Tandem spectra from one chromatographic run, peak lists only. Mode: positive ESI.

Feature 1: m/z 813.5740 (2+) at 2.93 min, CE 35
135.6230 6
161.6219 6
173.4583 100
173.4684 19
177.1122 50
186.0945 7
199.6270 8
221.1381 22
260.3686 8
265.1640 7
294.4339 8
297.3142 10
306.5345 7
341.3404 12
370.2434 7
395.2166 8
599.4926 9
692.3811 9
722.1575 8
813.5720 39
869.1762 9
1080.8135 11
1124.8165 10
1300.9431 10
1301.9298 14
1434.0160 13

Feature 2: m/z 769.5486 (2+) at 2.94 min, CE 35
131.0705 8
133.0860 100
134.0893 8
161.1176 6
173.4606 64
177.1124 52
199.1257 15
207.6389 8
221.1387 24
221.6405 8
243.1516 7
265.1653 6
273.6779 8
283.1760 6
309.1907 11
341.3423 13
353.2186 6
371.2278 7
385.3687 12
397.2459 11
761.0338 10
761.5391 8
769.5469 25
872.5399 7
960.5930 9
1004.6236 10
1048.6449 9
1125.8282 6
1168.8544 8
1212.8812 6
1256.9081 7
1257.9125 8
1301.9261 8
1344.9482 8
1388.9801 6
1392.0233 6

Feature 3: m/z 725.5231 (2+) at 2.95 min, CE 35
131.0701 8
133.0860 100
134.0890 5
146.8805 5
161.1174 5
173.4564 34
173.4660 20
175.0968 6
177.1122 46
199.1257 8
221.1388 24
229.6513 6
243.1519 7
294.9473 5
309.1911 8
341.3423 16
353.2181 10
385.3689 8
488.8739 5
697.6082 5
717.0018 6
717.5117 9
725.5218 19
828.5193 8
856.5135 5
872.5397 7
943.5829 5
948.7136 7
960.5961 7
993.7574 5
1036.7751 5
1037.7805 6
1092.6741 8
1124.8165 12
1168.8269 5
1213.8811 7

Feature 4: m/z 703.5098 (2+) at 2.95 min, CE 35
131.0703 8
133.0860 100
134.0894 6
161.1174 6
173.4564 7
175.0967 7
177.1124 47
184.0734 5
199.1254 10
221.1387 31
229.6522 6
243.1519 8
265.1650 8
283.1755 7
309.1916 8
341.3425 16
353.2181 9
385.3693 9
694.9964 9
695.4984 8
703.5112 12
828.5164 8
855.5173 5
872.5431 7
916.5688 8
960.5964 6
1004.6204 6
1036.7710 7
1048.6543 6
1080.7976 6
1081.8036 5
1124.8254 6
1125.8289 6
1168.8590 7
1169.8545 6
1212.8793 5

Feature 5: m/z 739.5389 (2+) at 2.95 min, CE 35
133.0859 58
147.3334 14
147.3434 10
147.3534 36
147.3635 34
147.3736 21
147.3825 15
152.4224 11
152.4729 13
153.6072 12
156.2294 11
157.5529 11
173.4595 100
177.1125 34
186.9518 11
202.1332 12
206.9680 14
212.4870 13
338.5574 13
357.0903 15
383.2718 13
401.0401 15
501.7331 16
782.6702 16
820.6799 14
1432.9990 45
1434.0079 70
1435.0083 17

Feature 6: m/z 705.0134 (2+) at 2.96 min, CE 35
127.0559 8
129.9524 9
133.0859 23
140.0220 8
170.7218 10
172.0683 10
173.4594 100
177.1124 14
187.6735 11
192.2832 9
192.4960 11
207.7438 10
261.6943 12
318.0179 12
359.4074 12
414.7517 10
470.8313 12
789.4437 17
823.7213 12
833.4766 22
878.4998 20
921.5285 25
922.5326 15
965.5516 22
1042.7368 12
1129.7927 18
1130.6436 13
1130.7814 17
1173.8025 18
1262.8503 16

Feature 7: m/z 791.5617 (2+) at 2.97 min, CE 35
133.0860 100
141.2372 9
143.7119 9
152.0707 9
154.7178 13
157.4145 10
161.9770 10
173.4584 88
173.7646 10
175.0966 13
177.1121 58
198.9833 9
199.1249 15
221.1390 29
242.2585 10
290.6530 10
353.2189 11
363.5173 11
374.8506 13
386.3712 11
397.2449 15
418.7209 11
452.4556 13
487.3797 13
497.7498 11
581.7366 12
592.4193 12
714.5705 11
774.5639 15
882.0728 13
1309.7643 12
1389.9771 14
1423.1283 12
1476.8550 13

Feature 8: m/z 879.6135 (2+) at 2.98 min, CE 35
143.5298 2
158.8624 3
160.0141 3
173.4591 48
205.7742 3
267.7726 3
343.4478 4
477.3924 4
881.6166 100
1411.4407 3

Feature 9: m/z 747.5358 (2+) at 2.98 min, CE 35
131.0708 7
133.0860 100
155.0998 7
173.4608 26
175.0968 12
177.1124 53
199.1255 12
207.6382 8
221.1387 25
221.6410 6
243.1519 6
265.1650 9
309.1910 6
341.3422 16
353.2184 7
385.3695 9
397.2451 10
730.5394 8
739.0217 14
739.5223 8
747.5376 20
872.5397 6
916.5698 8
917.5677 6
960.5974 9
961.5952 6
1004.6207 7
1048.6501 8
1080.7946 5
1092.6810 7
1124.8247 10
1168.8478 7
1169.8485 7
1212.8827 7
1256.9144 7
1300.9297 7

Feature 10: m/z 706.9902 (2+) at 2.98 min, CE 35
126.9826 8
129.8736 9
135.1469 9
145.0407 9
153.2553 11
155.6772 9
166.4713 10
173.4562 100
173.4658 77
276.1003 11
290.4217 12
292.0543 10
381.1617 11
445.6912 13
494.2225 13
525.7657 12
571.0988 12
571.1548 16
593.0881 20
661.0723 27
856.4327 12
998.7009 13
1086.7524 17
1218.8345 14
1262.8564 23

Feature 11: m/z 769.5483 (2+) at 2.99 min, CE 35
131.0703 7
133.0860 100
173.4617 39
175.0967 5
177.1122 50
199.1256 15
207.6384 6
221.1387 20
229.6526 6
243.1525 5
265.1654 5
283.1741 9
297.3158 6
309.1912 8
341.3427 19
342.3467 5
353.2167 7
385.3698 7
397.2442 5
761.0309 5
761.5330 14
769.5474 17
814.4705 5
822.0507 5
849.0801 5
917.5746 6
960.5959 12
1012.8581 5
1032.6251 6
1048.6539 6
1092.6721 6
1136.6909 6
1151.3148 5
1256.9028 6
1300.9274 6
1345.9546 5

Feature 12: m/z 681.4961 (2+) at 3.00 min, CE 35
124.0807 5
131.0701 5
133.0860 100
134.0893 21
173.4540 10
173.4634 38
175.0966 6
177.1124 42
178.1155 13
199.1257 5
199.6273 8
221.1386 17
221.6401 10
222.1415 9
243.1518 6
283.1749 9
341.3425 14
342.3447 8
353.2177 9
385.3683 6
386.3737 7
397.2460 5
673.9847 8
674.4913 6
683.6028 10
785.4949 6
786.4980 6
829.5173 5
874.5490 7
962.5975 6
1037.7750 5
1038.7821 5
1082.8030 11
1126.8300 9
1170.8552 9
1214.8771 6

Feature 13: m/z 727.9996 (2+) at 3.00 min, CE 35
130.4379 12
133.0859 63
136.0314 12
173.4559 100
173.4656 85
177.1125 23
181.9233 13
213.4423 15
221.1389 17
419.9525 16
516.2600 15
533.0483 15
561.4787 16
579.4890 15
711.5695 19
719.3757 16
728.0044 18
918.5458 15
921.5187 18
933.0206 16
965.5524 20
1041.7253 20
1053.5967 19
1085.7517 23

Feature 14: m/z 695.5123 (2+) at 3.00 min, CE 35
121.9099 8
126.8686 9
129.4172 8
133.0860 68
137.0883 8
141.3218 8
143.3170 9
144.1418 9
147.3410 11
147.3504 21
147.3612 40
147.3705 14
147.3806 11
147.3892 9
173.4577 68
177.1124 19
224.8994 10
226.3238 10
260.5814 10
286.0639 11
318.1747 13
341.3418 16
377.3078 11
512.2471 11
615.4930 13
727.6381 12
841.6668 13
1019.0177 12
1181.3060 13
1344.9539 100
1345.9576 100

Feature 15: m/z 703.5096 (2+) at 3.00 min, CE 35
133.0860 100
173.4594 78
175.0968 10
177.1123 60
199.1255 17
221.1387 49
229.6514 10
243.1516 12
243.6536 10
251.6649 9
265.1647 13
309.1910 14
341.3424 21
353.2184 16
385.3686 17
511.0895 7
529.3216 8
694.9953 13
695.4971 19
703.5052 12
784.4863 12
828.5173 11
855.5181 7
872.5408 15
916.5666 12
946.1171 9
960.5933 11
1004.6290 10
1036.7750 10
1048.6462 11
1080.7960 8
1081.8019 14
1124.8251 13
1125.8260 15
1168.8549 11
1169.8501 12

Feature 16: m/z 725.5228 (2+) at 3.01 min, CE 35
131.0700 9
132.8986 8
133.0860 100
134.0892 8
134.5723 9
143.3840 8
151.8141 8
154.3294 9
161.1178 9
173.4555 65
173.4651 77
177.1124 59
199.1262 17
201.2156 9
221.1388 53
222.1418 15
224.7073 11
265.1653 13
292.2542 13
309.1913 17
331.5389 13
341.3424 25
476.8012 12
479.7653 13
507.4071 11
714.4461 12
717.5146 29
718.0132 26
758.1749 12
848.4029 14
899.5443 12
961.5984 18
1005.6210 22
1035.2328 13
1049.6470 16
1248.5984 13

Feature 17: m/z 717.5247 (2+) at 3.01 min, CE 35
133.0860 77
147.3405 16
147.3495 17
147.3593 42
147.3695 17
147.3794 15
150.7421 11
157.9580 11
167.3302 12
173.4611 100
177.1121 39
184.0735 98
287.9535 12
324.7917 14
410.3076 17
741.4865 14
863.2386 14
1388.9753 85
1389.9791 91

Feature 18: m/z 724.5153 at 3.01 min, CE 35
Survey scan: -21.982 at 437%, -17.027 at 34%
87.0447 100
89.0604 34
119.9488 11
133.0869 21
335.1501 10
423.3264 11
500.2938 13
510.7509 11
724.5172 11

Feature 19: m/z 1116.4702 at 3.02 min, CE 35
170.0094 65
302.1361 83
361.7462 76
363.8527 83
427.1332 100
1011.0981 82

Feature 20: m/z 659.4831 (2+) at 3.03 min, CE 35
117.0911 17
133.0860 100
161.1173 10
173.4563 27
173.4657 16
177.1124 66
199.1254 19
221.1387 36
243.1519 18
251.6654 9
283.1754 8
309.1908 7
327.2022 7
341.3422 20
353.2168 10
385.3693 9
397.2435 9
516.3163 10
650.9713 12
651.4716 15
696.4379 9
767.4661 10
784.4927 14
811.4923 9
828.5164 14
829.5233 9
872.5385 15
873.5504 11
948.7194 11
1004.6199 8
1036.7704 12
1037.7782 12
1080.7957 9
1081.8031 10
1124.8237 12
1169.8478 9

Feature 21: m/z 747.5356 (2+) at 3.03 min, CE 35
133.0860 70
134.0896 9
136.1684 6
153.2117 7
165.8595 9
173.4581 100
173.4675 16
176.2328 7
177.1122 30
182.7115 8
216.7267 9
221.1389 25
253.4398 8
259.5306 8
283.1744 9
315.7124 10
341.3425 10
484.3425 10
614.7679 9
730.5412 18
739.0163 13

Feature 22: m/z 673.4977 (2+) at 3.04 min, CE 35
120.3227 9
120.3964 9
124.4653 9
133.0860 88
136.4640 9
137.3801 10
138.7437 9
139.8251 12
145.5730 10
147.3435 14
147.3544 39
147.3653 26
147.3741 10
147.3851 11
153.1597 10
153.2791 11
170.0542 11
173.4588 99
176.0186 11
177.1122 37
187.1786 11
195.0013 11
284.3238 14
315.6361 13
424.4948 14
673.4945 61
812.8693 15
1284.9000 29
1300.9314 100
1301.9314 87

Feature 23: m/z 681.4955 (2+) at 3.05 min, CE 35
123.6702 10
133.0860 100
134.4427 10
135.0376 10
135.9102 11
136.3248 10
143.6619 11
157.0945 13
173.4562 57
173.4659 49
176.3451 12
177.1124 48
211.9410 11
221.1388 30
228.8984 14
230.1530 13
240.4004 11
282.4612 13
296.9394 14
353.2156 13
435.4136 14
452.4815 15
540.3994 14
560.4769 14
644.9314 15
673.4942 16
716.6965 17
724.5818 17
753.4902 14
779.8073 14
828.5125 15
925.1288 13
992.7331 17
1145.6923 16
1168.8474 19
1195.1388 15

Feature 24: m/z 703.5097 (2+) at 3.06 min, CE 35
127.0979 4
131.0702 8
131.3391 4
133.0860 100
134.0890 6
143.0769 4
149.5226 4
151.1187 4
152.5329 4
155.0991 8
169.4987 4
173.4607 66
177.1124 40
189.0051 4
193.8224 5
199.1253 9
221.1388 20
341.3408 6
385.3680 7
568.8531 9
579.4890 5
686.5200 6
784.4875 7
828.5101 7
829.3366 5
872.5443 10
917.5758 7
961.1631 6
1004.6224 8
1036.7706 7

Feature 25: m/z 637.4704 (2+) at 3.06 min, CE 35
117.0911 16
131.0705 6
133.0860 100
173.4564 25
173.4659 16
175.0962 7
177.1124 53
199.1255 13
199.6267 6
221.1388 32
229.6514 6
243.1518 14
265.1651 9
283.1755 5
309.1915 10
341.3423 12
353.2180 10
385.3690 11
397.2450 6
494.3028 6
628.9518 6
635.3830 5
637.4680 9
679.4133 7
767.4669 6
784.4918 11
811.4938 7
828.5154 7
872.5419 6
916.5661 5
948.7228 9
949.7234 6
992.7482 9
1036.7748 8
1037.7788 8
1080.8022 8

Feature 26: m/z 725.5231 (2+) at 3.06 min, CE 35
131.0705 8
133.0860 100
134.0892 8
173.4604 78
177.1124 57
199.1255 17
206.9591 7
221.1388 35
233.4820 7
265.1648 10
283.1761 8
309.1911 11
341.3426 24
353.2179 10
385.3688 8
397.2434 7
421.8272 7
493.7962 7
539.7189 7
590.8672 10
627.4366 7
717.5103 16
725.5261 11
757.9993 7
803.2672 7
807.6125 7
855.5155 7
872.5536 10
960.6004 11
1048.6389 8
1125.8322 10
1168.8475 9
1213.8804 7
1257.9020 7
1293.3580 8
1301.9352 8

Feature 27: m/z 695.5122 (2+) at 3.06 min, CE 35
133.0860 66
138.4900 11
146.4787 11
147.3403 16
147.3507 24
147.3602 43
147.3702 15
147.3803 12
147.5188 11
148.0210 10
149.4553 10
159.2385 10
164.3973 12
173.4611 100
177.1126 24
185.2161 14
188.8792 14
215.1453 12
615.4980 24
1257.7156 16
1311.0465 16
1344.9525 81
1345.9570 92

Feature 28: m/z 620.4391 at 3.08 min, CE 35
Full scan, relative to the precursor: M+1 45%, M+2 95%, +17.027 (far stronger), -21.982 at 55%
89.0597 11
133.0861 10
165.0916 3
227.2003 5
233.1897 5
277.2166 4
603.4137 7
620.4432 100

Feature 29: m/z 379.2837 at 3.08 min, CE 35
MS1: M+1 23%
70.0650 6
89.0597 5
125.0460 4
185.9865 4
201.2555 5
311.7918 4
334.3109 6
379.2834 100

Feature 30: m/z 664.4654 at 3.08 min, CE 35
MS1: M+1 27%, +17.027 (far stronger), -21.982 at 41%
89.0599 12
121.0650 4
133.0863 6
227.2010 5
242.1502 7
277.2176 5
365.1367 4
439.2055 5
440.2068 4
450.7002 4
496.2714 11
502.4087 5
608.3937 8
647.4378 7
664.4688 100

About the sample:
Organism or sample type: Homo sapiens
Acquired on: Obitrap ID-X Tribrid
Study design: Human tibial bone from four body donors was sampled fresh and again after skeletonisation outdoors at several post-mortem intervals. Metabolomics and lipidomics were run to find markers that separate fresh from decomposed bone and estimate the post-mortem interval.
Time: 2-10 days (fresh, pre-placement)
Decomposition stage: Fresh
Clinical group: deceased body donor
Material: tibial bone
Method: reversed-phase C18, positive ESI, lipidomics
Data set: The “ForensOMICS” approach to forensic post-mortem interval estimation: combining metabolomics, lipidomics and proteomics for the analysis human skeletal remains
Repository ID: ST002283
